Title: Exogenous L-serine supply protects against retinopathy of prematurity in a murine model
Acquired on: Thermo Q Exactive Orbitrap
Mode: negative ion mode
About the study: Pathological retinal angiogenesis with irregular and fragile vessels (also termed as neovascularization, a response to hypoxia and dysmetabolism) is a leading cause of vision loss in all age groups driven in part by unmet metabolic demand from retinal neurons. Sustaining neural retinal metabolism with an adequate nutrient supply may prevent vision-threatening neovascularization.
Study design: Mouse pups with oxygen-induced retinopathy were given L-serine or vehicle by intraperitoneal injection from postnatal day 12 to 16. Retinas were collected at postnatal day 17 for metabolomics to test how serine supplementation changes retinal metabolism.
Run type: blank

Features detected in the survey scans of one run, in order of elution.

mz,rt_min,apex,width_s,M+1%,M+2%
232.8945,17.40,5.7e3,65,-,-
121.0280,17.44,1.8e4,215,-,-
94.9961,17.47,3.1e4,37,-,-
147.0283,17.47,1.2e4,26,-,-
119.0388,17.47,9.6e3,26,-,-
178.9822,17.58,3.5e4,44,-,-
172.9148,17.58,1.9e4,10,-,-
76.9565,17.58,8.0e3,59,-,-
236.9200,17.58,6.5e3,19,-,-
108.0190,17.60,6.3e3,8,-,-
172.9985,17.63,1.7e4,17,-,-
172.9160,17.65,2.2e4,19,-,-
154.9815,17.65,9.3e3,17,-,-
76.9812,17.65,7.1e3,21,-,-
69.9264,17.65,6.2e3,39,-,-
149.0451,17.65,5.5e3,26,-,-
136.9350,17.70,1.6e4,23,-,-
337.1830,17.74,5.8e3,42,-,-
78.3947,17.74,5.5e3,17,-,-
120.0189,17.81,2.8e4,95,-,-
172.9150,17.84,2.5e4,12,-,-
147.0283,17.84,1.1e4,28,-,-
95.9843,17.84,5.4e3,17,-,-
176.9278,17.86,1.8e4,44,-,-
123.0550,17.88,8.0e3,10,-,-
147.0662,17.88,7.4e3,17,-,-
154.9806,17.90,1.1e4,36,-,-
119.0392,17.90,9.3e3,24,-,-
94.9959,17.93,3.3e4,17,-,-
172.9973,17.93,1.9e4,35,-,-
94.9623,18.00,3.2e4,7,-,-
172.9154,18.00,2.5e4,7,-,-
76.9564,18.00,8.4e3,33,-,-
342.9965,18.02,5.6e3,84,-,-
294.8868,18.04,2.1e4,229,-,-
137.0261,18.04,1.9e4,335,-,-
164.0101,18.07,1.9e4,11,-,-
142.0152,18.09,1.8e4,8,-,-
120.0202,18.09,1.3e4,10,-,-
196.0514,18.09,1.1e4,8,-,-
180.9900,18.09,6.8e3,52,-,-
172.9150,18.11,2.6e4,5,-,-
236.9200,18.13,7.2e3,26,-,-
152.9256,18.16,7.1e3,74,-,-
94.9960,18.18,3.1e4,25,-,-
313.9296,18.18,1.9e4,280,-,-
119.0394,18.18,9.2e3,18,-,-
274.9050,18.18,8.0e3,33,-,-
235.9522,18.21,1.9e4,253,-,-
88.5009,18.21,5.5e3,70,-,-
94.9628,18.25,3.0e4,17,-,-
172.9982,18.25,2.0e4,20,-,-
154.9813,18.25,1.1e4,18,-,-
76.9808,18.25,8.3e3,15,-,-
94.9963,18.28,2.6e4,7,-,-
176.9277,18.28,1.8e4,5,-,-
147.0282,18.28,1.1e4,16,-,-
354.8642,18.28,5.6e3,26,-,-
449.1038,18.30,1.1e4,7,-,-
173.9605,18.30,7.6e3,77,-,-
121.0197,18.30,6.1e3,37,-,-
172.9968,18.32,1.7e4,14,-,-
256.8944,18.34,9.7e3,183,-,-
294.7638,18.34,5.8e3,10,-,-
99.0186,18.34,5.4e3,18,-,-
122.0345,18.37,1.4e4,32,-,-
154.9107,18.37,1.1e4,33,-,-
118.9918,18.37,9.2e3,12,-,-
175.0610,18.39,7.6e3,16,-,-
190.0720,18.39,6.0e3,34,-,-
172.9152,18.41,2.6e4,10,-,-
136.9350,18.41,1.8e4,40,-,-
230.9031,18.41,5.9e3,148,-,-
94.9628,18.43,2.9e4,10,-,-
148.0501,18.43,1.4e4,58,-,-
157.0505,18.43,9.8e3,38,-,-
154.9117,18.43,9.8e3,28,-,-
189.0765,18.43,6.5e3,21,-,-
145.0505,18.46,2.0e4,29,-,-
131.0348,18.46,2.0e4,47,-,-
118.0396,18.46,1.2e4,23,-,-
218.9748,18.46,1.1e4,128,-,-
186.0770,18.46,9.9e3,25,-,-
149.0454,18.46,7.8e3,15,-,-
216.0877,18.46,6.4e3,51,-,-
146.0708,18.46,5.9e3,27,-,-
299.1475,18.46,5.9e3,45,-,-
187.0611,18.46,5.4e3,16,-,-
94.9959,18.48,3.4e4,18,-,-
172.9976,18.48,2.1e4,18,-,-
154.9808,18.48,1.2e4,18,-,-
119.0390,18.48,9.8e3,18,-,-
76.9809,18.48,8.4e3,19,-,-
121.0197,18.50,6.4e3,36,-,-
311.9003,18.55,2.1e4,228,-,-
134.8633,18.55,9.1e3,37,-,-
163.0610,18.62,1.5e4,65,-,-
84.7950,18.62,5.5e3,10,-,-
95.9843,18.64,5.6e3,27,-,-
94.9627,18.66,3.1e4,12,-,-
